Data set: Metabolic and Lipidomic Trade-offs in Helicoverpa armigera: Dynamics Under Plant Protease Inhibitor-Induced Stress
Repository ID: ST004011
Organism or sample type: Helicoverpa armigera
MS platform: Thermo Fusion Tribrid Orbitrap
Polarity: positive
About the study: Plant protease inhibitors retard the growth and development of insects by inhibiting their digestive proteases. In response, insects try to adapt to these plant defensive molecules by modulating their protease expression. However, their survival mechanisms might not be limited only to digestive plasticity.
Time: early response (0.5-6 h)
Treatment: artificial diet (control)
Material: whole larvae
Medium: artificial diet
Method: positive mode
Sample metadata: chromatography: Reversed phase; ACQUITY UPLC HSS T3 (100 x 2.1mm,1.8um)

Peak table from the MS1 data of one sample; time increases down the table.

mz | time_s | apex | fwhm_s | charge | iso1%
920.7556 | 704 | 7.2e5 | 12 | - | -
691.5767 | 704 | 6.8e5 | 12 | 1 | 49
656.5829 | 704 | 4.6e5 | 10 | - | -
657.5863 | 704 | 3.5e5 | 12 | - | -
528.4988 | 704 | 3.3e5 | 12 | - | -
792.5956 | 704 | 2.8e5 | 10 | - | -
768.5762 | 705 | 5.7e5 | 12 | - | -
511.4720 | 705 | 3.8e5 | 21 | - | -
584.5618 | 705 | 2.5e5 | 10 | - | -
570.5457 | 705 | 1.5e5 | 7 | - | -
761.5472 | 707 | 7.9e5 | 10 | - | -
622.5403 | 707 | 6.8e5 | 14 | 1 | 39
772.0769 | 707 | 4.8e5 | 7 | - | -
783.0704 | 707 | 4.3e5 | 10 | - | -
804.6227 | 707 | 3.4e5 | 19 | - | -
798.5422 | 707 | 3.2e5 | 12 | - | -
851.5586 | 707 | 2.4e5 | 14 | - | -
736.6094 | 707 | 2.1e5 | 9 | - | -
785.0872 | 709 | 4.7e5 | 15 | - | -
319.2841 | 709 | 1.7e5 | 23 | - | -
1152.8736 | 711 | 6.6e5 | 9 | 1 | 100
1187.7503 | 711 | 5.8e5 | 17 | 1 | 80
740.5589 | 711 | 5.8e5 | 21 | 1 | 59
607.3908 | 711 | 4.4e5 | 19 | - | -
708.5120 | 712 | 7.4e5 | 17 | 1 | 58
552.5351 | 712 | 7.2e5 | 15 | - | -
702.5443 | 712 | 7.0e5 | 14 | 1 | 42
576.5354 | 712 | 6.9e5 | 17 | 1 | 52
742.4965 | 712 | 3.0e5 | 9 | - | -
772.6285 | 714 | 7.9e5 | 15 | - | -
768.0769 | 714 | 3.7e5 | 12 | - | -
534.5245 | 714 | 3.3e5 | 17 | - | -
794.6069 | 714 | 2.5e5 | 17 | - | -
737.5791 | 714 | 2.4e5 | 12 | - | -
584.5255 | 717 | 9.9e5 | 10 | - | -
452.4826 | 717 | 5.4e5 | 12 | - | -
590.5144 | 717 | 5.0e5 | 7 | - | -
786.6809 | 719 | 7.7e5 | 15 | - | -
563.5038 | 719 | 7.2e5 | 24 | 1 | 53
610.1846 | 719 | 6.1e5 | 8 | - | -
293.2474 | 719 | 6.1e5 | 12 | - | -
781.0880 | 719 | 4.9e5 | 17 | 2 | 109
919.7430 | 719 | 4.5e5 | 37 | - | -
796.0772 | 719 | 4.5e5 | 14 | - | -
1129.3169 | 719 | 3.5e5 | 7 | - | -
537.4883 | 719 | 3.0e5 | 27 | - | -
704.5593 | 721 | 6.1e5 | 14 | - | -
660.5776 | 721 | 5.0e5 | 21 | - | -
766.6198 | 721 | 5.0e5 | 14 | - | -
281.2475 | 721 | 3.6e5 | 19 | - | -
759.6034 | 721 | 3.5e5 | 31 | - | -
786.7284 | 723 | 2.1e5 | 14 | - | -
729.4259 | 724 | 8.6e5 | 14 | 1 | 43
202.0777 | 724 | 7.0e5 | 12 | - | -
636.5859 | 724 | 6.9e5 | 9 | - | -
580.5304 | 724 | 6.7e5 | 15 | 1 | 55
554.5514 | 724 | 3.8e5 | 12 | - | -
263.2370 | 724 | 3.7e5 | 24 | - | -
496.5093 | 724 | 2.9e5 | 9 | - | -
806.6501 | 724 | 2.8e5 | 12 | - | -
197.1507 | 724 | 1.8e5 | 27 | - | -
786.6694 | 726 | 8.4e5 | 20 | - | -
774.6460 | 726 | 6.6e5 | 12 | - | -
793.1840 | 726 | 5.7e5 | 26 | - | -
780.1013 | 726 | 5.4e5 | 29 | - | -
631.4705 | 726 | 3.9e5 | 27 | - | -
709.5000 | 726 | 3.3e5 | 21 | - | -
797.6249 | 726 | 2.8e5 | 15 | - | -
720.5552 | 726 | 2.7e5 | 14 | - | -
657.4860 | 728 | 9.7e5 | 19 | 1 | 50
636.5255 | 728 | 8.5e5 | 12 | - | -
756.6355 | 728 | 3.9e5 | 15 | - | -
554.5148 | 728 | 2.3e5 | 22 | - | -
578.5511 | 729 | 6.0e5 | 10 | - | -
1181.0405 | 729 | 5.7e5 | 12 | 1 | 82
780.5920 | 729 | 2.7e5 | 12 | - | -
532.4403 | 729 | 1.3e5 | 20 | - | -
596.5619 | 731 | 9.4e5 | 9 | 1 | 49
824.5579 | 731 | 7.2e5 | 30 | 1 | 49
560.5405 | 731 | 6.6e5 | 10 | 1 | 32
795.5724 | 731 | 5.2e5 | 18 | - | -
776.5583 | 731 | 5.1e5 | 12 | 1 | 36
630.5437 | 731 | 3.7e5 | 9 | - | -
582.5827 | 731 | 3.6e5 | 10 | - | -
953.7421 | 731 | 2.3e5 | 20 | - | -
662.5725 | 733 | 8.8e5 | 12 | 1 | 30
809.0853 | 733 | 6.8e5 | 28 | - | -
668.6558 | 733 | 4.8e5 | 10 | 1 | 49
570.4579 | 733 | 1.8e5 | 18 | - | -
511.3277 | 733 | 1.6e5 | 23 | - | -
751.5726 | 733 | 1.2e5 | 23 | - | -
197.1529 | 733 | 1.1e5 | 12 | - | -
780.6339 | 735 | 1.0e6 | 12 | 1 | 66
797.5902 | 735 | 8.6e5 | 30 | - | -
749.5911 | 735 | 7.6e5 | 15 | - | -
830.6388 | 735 | 5.6e5 | 30 | 1 | 71
598.5414 | 735 | 5.3e5 | 12 | 1 | 45
438.4672 | 735 | 2.2e5 | 16 | - | -
610.5880 | 735 | 2.1e5 | 10 | - | -
280.2352 | 735 | 1.8e5 | 15 | - | -
790.5340 | 735 | 1.8e5 | 9 | - | -
794.5675 | 736 | 6.6e5 | 18 | - | -
755.6046 | 736 | 6.2e5 | 16 | - | -
931.7007 | 736 | 4.5e5 | 18 | 1 | 43
951.7262 | 736 | 3.4e5 | 25 | - | -
1188.7548 | 736 | 3.2e5 | 13 | - | -
870.6623 | 736 | 2.7e5 | 11 | - | -
585.4859 | 736 | 2.3e5 | 20 | - | -
925.7106 | 736 | 2.1e5 | 15 | - | -
924.7306 | 736 | 1.6e5 | 13 | - | -
626.5359 | 738 | 3.9e5 | 13 | 1 | 57
838.6328 | 740 | 7.1e5 | 18 | 1 | 57
719.6074 | 740 | 2.9e5 | 11 | - | -
804.5511 | 740 | 2.8e5 | 13 | - | -
764.5566 | 740 | 2.4e5 | 13 | - | -
927.7261 | 740 | 2.1e5 | 11 | - | -
774.5410 | 740 | 1.3e5 | 18 | - | -
797.6146 | 742 | 8.8e5 | 15 | 1 | 39
779.6043 | 742 | 8.0e5 | 11 | 1 | 41
834.5992 | 742 | 6.9e5 | 32 | 1 | 66
565.5196 | 742 | 6.3e5 | 16 | 1 | 36
950.8012 | 742 | 4.2e5 | 15 | 1 | 60
778.6424 | 742 | 3.9e5 | 13 | - | -
760.6284 | 742 | 3.8e5 | 15 | - | -
1019.7811 | 742 | 3.1e5 | 13 | 1 | 72
539.5038 | 742 | 2.8e5 | 11 | - | -
756.5555 | 742 | 2.7e5 | 49 | 1 | 57
850.5554 | 742 | 2.2e5 | 15 | - | -
809.6142 | 742 | 1.8e5 | 9 | - | -
954.7453 | 742 | 1.8e5 | 8 | - | -
644.5588 | 742 | 1.6e5 | 8 | - | -
949.7115 | 742 | 1.5e5 | 13 | - | -
666.6400 | 742 | 1.2e5 | 13 | - | -
698.5933 | 742 | 1.1e5 | 13 | - | -
820.6660 | 742 | 1.0e5 | 20 | - | -
693.5648 | 744 | 9.9e5 | 17 | - | -
654.6039 | 744 | 9.3e5 | 11 | 1 | 52
629.5124 | 744 | 8.3e5 | 11 | 1 | 29
598.5775 | 744 | 8.2e5 | 11 | 1 | 33
764.6388 | 744 | 7.3e5 | 23 | 1 | 74
650.5724 | 744 | 5.1e5 | 15 | 1 | 44
632.5597 | 744 | 4.7e5 | 9 | - | -
602.5486 | 744 | 4.1e5 | 11 | - | -
597.4859 | 744 | 3.7e5 | 11 | 1 | 60
633.5624 | 744 | 3.3e5 | 8 | - | -
614.5493 | 744 | 3.1e5 | 11 | - | -
566.5142 | 744 | 2.6e5 | 20 | - | -
877.7330 | 744 | 2.5e5 | 22 | - | -
261.2213 | 744 | 1.7e5 | 13 | - | -
614.4847 | 744 | 1.5e5 | 15 | - | -
571.4706 | 744 | 1.5e5 | 11 | - | -
283.2631 | 744 | 1.4e5 | 9 | - | -
766.5741 | 744 | 1.1e5 | 9 | - | -
265.2527 | 744 | 8.8e4 | 7 | - | -
1155.0487 | 746 | 6.4e5 | 5 | 1 | 56
562.5564 | 746 | 6.2e5 | 13 | 1 | 42
659.4841 | 746 | 5.7e5 | 11 | - | -
569.5145 | 746 | 3.7e5 | 9 | - | -
1183.0545 | 746 | 2.6e5 | 24 | 1 | 85
679.4316 | 746 | 2.3e5 | 7 | - | -
942.7410 | 746 | 1.3e5 | 15 | - | -
782.6508 | 747 | 3.4e5 | 13 | - | -
683.5228 | 747 | 2.3e5 | 9 | - | -
583.5494 | 747 | 1.3e5 | 17 | - | -
706.5761 | 747 | 1.2e5 | 9 | - | -
684.2039 | 749 | 6.2e5 | 11 | 1 | 54
480.5143 | 749 | 5.7e5 | 11 | 1 | 33
685.4997 | 749 | 5.2e5 | 11 | 1 | 39
1181.0648 | 749 | 4.5e5 | 13 | - | -
800.6602 | 749 | 3.5e5 | 13 | 1 | 45
856.6836 | 749 | 1.9e5 | 9 | - | -
687.2018 | 749 | 1.7e5 | 7 | - | -
857.6854 | 749 | 1.7e5 | 15 | - | -
844.6885 | 749 | 1.6e5 | 13 | - | -
974.8027 | 749 | 9.7e4 | 39 | - | -
633.4865 | 751 | 5.5e5 | 15 | 1 | 38
808.6671 | 751 | 4.4e5 | 11 | 1 | 68
754.6567 | 751 | 2.3e5 | 13 | 1 | 56
576.5627 | 751 | 1.7e5 | 13 | - | -
794.6515 | 751 | 9.1e4 | 7 | - | -
733.6226 | 753 | 9.3e5 | 15 | - | -
796.6218 | 753 | 4.7e5 | 20 | - | -
876.7303 | 753 | 4.0e5 | 20 | - | -
900.7292 | 753 | 2.3e5 | 11 | 1 | 42
924.7819 | 753 | 2.2e5 | 24 | - | -
955.7730 | 753 | 2.1e5 | 20 | - | -
614.5358 | 753 | 1.5e5 | 18 | - | -
659.4076 | 753 | 1.4e5 | 13 | - | -
653.5714 | 753 | 1.2e5 | 7 | - | -
429.3728 | 753 | 1.1e5 | 35 | - | -
874.7494 | 753 | 8.5e4 | 9 | - | -
934.7199 | 755 | 1.1e6 | 31 | - | -
659.5017 | 755 | 9.3e5 | 13 | 1 | 47
711.5153 | 755 | 4.9e5 | 15 | 1 | 42
800.5578 | 755 | 2.9e5 | 16 | 1 | 43
548.5043 | 755 | 2.8e5 | 11 | - | -
524.5406 | 755 | 2.7e5 | 9 | 1 | 40
780.6731 | 755 | 2.3e5 | 13 | 1 | 56
528.4990 | 755 | 1.1e5 | 18 | - | -
748.6428 | 757 | 9.7e5 | 15 | 1 | 32
582.5828 | 757 | 7.4e5 | 13 | 1 | 35
341.3050 | 757 | 5.6e5 | 11 | - | -
669.5439 | 757 | 4.3e5 | 15 | - | -
826.6342 | 757 | 2.2e5 | 28 | - | -
726.6251 | 757 | 1.7e5 | 15 | - | -
710.6298 | 757 | 1.3e5 | 29 | - | -
916.7612 | 757 | 1.2e5 | 16 | - | -
868.5424 | 757 | 1.1e5 | 15 | - | -
468.3896 | 757 | 7.2e4 | 18 | - | -
312.1654 | 757 | 7.0e4 | 18 | - | -
931.7018 | 758 | 3.9e5 | 20 | 1 | 52
666.5675 | 758 | 1.8e5 | 15 | - | -
890.7455 | 758 | 1.8e5 | 42 | - | -
949.6910 | 758 | 1.2e5 | 13 | - | -
668.6193 | 760 | 6.3e5 | 11 | 1 | 64
606.5827 | 760 | 3.9e5 | 11 | 1 | 40
752.6412 | 760 | 2.4e5 | 15 | 1 | 41
634.5751 | 760 | 2.1e5 | 11 | - | -
782.0942 | 760 | 1.7e5 | 15 | - | -
656.6190 | 760 | 1.6e5 | 11 | - | -
795.2230 | 760 | 1.3e5 | 16 | - | -
624.5932 | 762 | 8.9e5 | 11 | 1 | 51
788.6606 | 762 | 7.6e5 | 22 | - | -
822.5986 | 762 | 4.9e5 | 26 | 1 | 48
658.5750 | 762 | 3.1e5 | 11 | 1 | 48
588.5722 | 762 | 2.9e5 | 11 | 1 | 44
1022.8001 | 762 | 2.8e5 | 6 | - | -
995.7803 | 762 | 2.5e5 | 15 | 1 | 71
810.0914 | 762 | 2.3e5 | 15 | - | -
978.7532 | 762 | 2.0e5 | 11 | 1 | 73
1004.7682 | 762 | 1.9e5 | 11 | 1 | 99
690.6023 | 762 | 1.7e5 | 11 | - | -
827.6354 | 762 | 1.7e5 | 18 | - | -
646.5750 | 762 | 1.6e5 | 15 | 1 | 66
482.4054 | 762 | 1.4e5 | 33 | - | -
489.8165 | 762 | 1.3e5 | 31 | - | -
445.2884 | 762 | 1.0e5 | 33 | - | -
576.5723 | 764 | 1.0e6 | 11 | 1 | 41
594.5464 | 764 | 8.8e5 | 22 | 1 | 36
616.5648 | 764 | 7.8e5 | 15 | 1 | 45
789.5774 | 764 | 7.4e5 | 15 | - | -
799.6083 | 764 | 5.3e5 | 13 | 2 | 79
832.6546 | 764 | 5.1e5 | 16 | 1 | 47
740.6405 | 764 | 4.9e5 | 7 | 1 | 29
631.5280 | 764 | 4.4e5 | 13 | 1 | 42
811.1011 | 764 | 4.3e5 | 13 | - | -
197.1530 | 764 | 4.2e5 | 16 | - | -
823.6311 | 764 | 3.2e5 | 15 | - | -
826.5737 | 764 | 3.0e5 | 15 | 1 | 69
799.1006 | 764 | 2.8e5 | 7 | - | -
802.5697 | 764 | 2.2e5 | 22 | 1 | 34
811.6294 | 764 | 2.0e5 | 13 | - | -
599.5017 | 764 | 2.0e5 | 18 | - | -
197.4036 | 764 | 2.0e5 | 16 | - | -
197.1559 | 764 | 1.8e5 | 20 | - | -
783.6114 | 764 | 1.6e5 | 18 | - | -
748.5857 | 764 | 1.5e5 | 11 | - | -
622.5780 | 764 | 1.5e5 | 16 | - | -
600.5573 | 764 | 1.4e5 | 11 | - | -
540.4478 | 764 | 1.2e5 | 16 | - | -
828.6497 | 764 | 1.2e5 | 9 | - | -
614.4851 | 764 | 1.1e5 | 32 | - | -
804.6575 | 764 | 1.0e5 | 11 | - | -
197.4065 | 764 | 1.0e5 | 15 | - | -
1186.0760 | 764 | 9.8e4 | 11 | - | -
667.5711 | 764 | 9.6e4 | 11 | - | -
795.1015 | 764 | 9.4e4 | 15 | - | -
890.5389 | 764 | 8.6e4 | 11 | - | -
852.5703 | 764 | 8.6e4 | 11 | - | -
798.0937 | 764 | 7.9e4 | 13 | - | -
766.6564 | 766 | 4.7e5 | 17 | 1 | 60
746.6066 | 766 | 3.2e5 | 15 | - | -
916.5537 | 766 | 1.3e5 | 9 | - | -
633.5076 | 769 | 3.8e5 | 16 | 1 | 40
794.6051 | 769 | 3.8e5 | 15 | 1 | 68
793.6738 | 769 | 2.8e5 | 19 | - | -
659.5239 | 769 | 2.7e5 | 7 | 1 | 57
796.1094 | 769 | 2.3e5 | 7 | - | -
824.6357 | 769 | 1.6e5 | 15 | - | -
762.6461 | 771 | 6.0e5 | 13 | 1 | 14
668.6561 | 771 | 5.5e5 | 13 | 1 | 62
812.6041 | 771 | 5.1e5 | 7 | - | -
797.6267 | 771 | 2.7e5 | 24 | - | -
354.4097 | 771 | 2.6e5 | 32 | - | -
657.5442 | 771 | 2.6e5 | 11 | - | -
862.6298 | 771 | 2.5e5 | 9 | 1 | 41
849.6087 | 771 | 2.4e5 | 13 | 1 | 61
951.7061 | 771 | 2.4e5 | 11 | 1 | 61
868.5592 | 771 | 2.3e5 | 11 | 1 | 48
295.2633 | 771 | 2.0e5 | 26 | - | -
946.5747 | 771 | 2.0e5 | 15 | 1 | 47
701.5484 | 771 | 2.0e5 | 7 | - | -
897.7166 | 771 | 1.3e5 | 39 | - | -
881.6862 | 771 | 8.8e4 | 11 | - | -
895.7003 | 771 | 5.9e4 | 13 | - | -
652.5884 | 773 | 7.8e5 | 13 | 1 | 40
626.6091 | 773 | 5.7e5 | 11 | 1 | 44
907.7016 | 773 | 5.6e5 | 22 | 1 | 59
704.6171 | 773 | 3.9e5 | 9 | - | -
957.7890 | 773 | 3.6e5 | 36 | 1 | 49
568.5303 | 773 | 2.7e5 | 24 | 1 | 48
913.6915 | 773 | 1.7e5 | 19 | - | -
670.6362 | 773 | 1.6e5 | 15 | - | -
661.5942 | 773 | 1.4e5 | 11 | - | -
891.7500 | 773 | 1.3e5 | 33 | - | -
685.5378 | 773 | 1.2e5 | 11 | - | -
905.6070 | 773 | 9.5e4 | 28 | - | -
648.6302 | 773 | 8.1e4 | 7 | - | -
602.5878 | 775 | 5.5e5 | 11 | 1 | 38
620.5986 | 775 | 4.8e5 | 13 | 1 | 46
1188.0352 | 775 | 3.0e5 | 11 | - | -
721.5960 | 775 | 2.4e5 | 19 | - | -
768.6302 | 775 | 2.2e5 | 13 | - | -
466.4987 | 775 | 2.2e5 | 9 | - | -
652.6242 | 775 | 1.5e5 | 11 | - | -
954.7475 | 775 | 9.7e4 | 35 | - | -
680.5834 | 777 | 1.1e6 | 15 | 1 | 52
593.5987 | 777 | 9.8e5 | 15 | 1 | 37
792.6703 | 777 | 6.2e5 | 22 | - | -
716.6411 | 777 | 6.1e5 | 15 | 1 | 45
608.5987 | 777 | 5.3e5 | 15 | 1 | 43
755.5037 | 777 | 2.1e5 | 19 | 1 | 49
852.7300 | 777 | 1.1e5 | 31 | - | -
754.6568 | 777 | 1.1e5 | 21 | - | -
908.7350 | 779 | 7.5e5 | 13 | 1 | 55
758.2234 | 779 | 6.3e5 | 13 | 1 | 72
341.3052 | 779 | 4.6e5 | 13 | - | -
313.2739 | 779 | 3.3e5 | 11 | - | -
635.5021 | 779 | 3.1e5 | 15 | 1 | 43
882.7194 | 779 | 1.6e5 | 11 | 1 | 63
814.5880 | 779 | 1.5e5 | 17 | - | -
297.2426 | 779 | 8.8e4 | 25 | - | -
914.6945 | 779 | 8.8e4 | 13 | - | -
877.7296 | 780 | 7.9e5 | 11 | - | -
687.5157 | 780 | 7.7e5 | 15 | 1 | 45
791.6638 | 780 | 7.3e5 | 17 | - | -
642.5680 | 780 | 4.7e5 | 13 | 1 | 35
597.5460 | 780 | 4.2e5 | 13 | 1 | 37
605.5512 | 780 | 3.8e5 | 13 | 1 | 41
784.6834 | 780 | 3.7e5 | 9 | 1 | 56
1023.8119 | 780 | 3.2e5 | 11 | - | -
623.5619 | 780 | 3.1e5 | 11 | 1 | 29
997.7956 | 780 | 2.3e5 | 13 | 1 | 72
508.5459 | 780 | 2.2e5 | 9 | - | -
661.5184 | 780 | 2.1e5 | 13 | - | -
980.7694 | 780 | 2.1e5 | 15 | 1 | 78
1006.7851 | 780 | 1.9e5 | 21 | 1 | 66
698.2558 | 780 | 1.6e5 | 13 | - | -
590.5880 | 780 | 1.3e5 | 11 | - | -
956.7952 | 780 | 1.3e5 | 17 | - | -
806.6887 | 780 | 1.3e5 | 13 | - | -
851.7149 | 780 | 1.2e5 | 11 | - | -
844.7037 | 780 | 9.9e4 | 13 | - | -
593.5707 | 780 | 7.6e4 | 11 | - | -
203.6574 | 780 | 4.8e4 | 7 | - | -
784.6228 | 782 | 1.0e6 | 13 | 1 | 63
338.3419 | 782 | 5.7e5 | 127 | - | -
668.5838 | 782 | 2.8e5 | 13 | 1 | 44
706.5990 | 782 | 1.6e5 | 11 | - | -
467.3016 | 782 | 1.3e5 | 98 | - | -
832.7038 | 784 | 5.0e5 | 15 | 1 | 43
596.5624 | 784 | 2.9e5 | 19 | 1 | 43
692.6199 | 784 | 2.3e5 | 15 | - | -
713.5318 | 784 | 2.1e5 | 13 | 1 | 47
939.7767 | 784 | 1.8e5 | 7 | - | -
904.6033 | 784 | 1.8e5 | 24 | - | -
692.6559 | 784 | 1.4e5 | 11 | - | -
837.6588 | 784 | 1.1e5 | 11 | - | -
899.7318 | 784 | 8.8e4 | 15 | - | -
553.5198 | 784 | 8.7e4 | 9 | - | -
671.5594 | 786 | 1.0e6 | 11 | 1 | 46
640.6246 | 786 | 1.0e6 | 13 | 1 | 46
858.7194 | 786 | 1.0e6 | 19 | 1 | 61
628.3752 | 786 | 4.5e5 | 17 | 1 | 43
684.6517 | 786 | 4.3e5 | 11 | 1 | 37
610.6145 | 786 | 4.3e5 | 15 | 1 | 43
666.6400 | 786 | 3.6e5 | 23 | 1 | 64
783.6376 | 786 | 3.1e5 | 17 | - | -
918.7768 | 786 | 2.8e5 | 28 | 1 | 47
953.7214 | 786 | 2.6e5 | 25 | 1 | 55
582.5461 | 786 | 2.5e5 | 26 | 1 | 38
782.6045 | 786 | 2.3e5 | 17 | - | -
892.7612 | 786 | 2.2e5 | 34 | - | -
918.5697 | 786 | 2.0e5 | 9 | - | -
893.7634 | 786 | 2.0e5 | 30 | - | -
1056.6741 | 786 | 1.9e5 | 13 | 1 | 57
662.6068 | 786 | 1.8e5 | 13 | - | -
928.7104 | 786 | 1.7e5 | 23 | - | -
892.5541 | 786 | 1.7e5 | 9 | 1 | 55
894.7781 | 786 | 1.6e5 | 9 | 1 | 54
1030.6580 | 786 | 1.5e5 | 11 | - | -
1024.8154 | 786 | 1.5e5 | 13 | - | -
1061.6292 | 786 | 1.4e5 | 11 | - | -
663.6103 | 786 | 1.2e5 | 9 | - | -
552.5724 | 786 | 1.2e5 | 8 | - | -
631.5666 | 786 | 1.1e5 | 11 | - | -
632.5975 | 786 | 9.7e4 | 17 | - | -
694.5994 | 786 | 7.2e4 | 8 | - | -
468.3900 | 786 | 7.1e4 | 19 | - | -
355.4129 | 786 | 6.0e4 | 13 | - | -
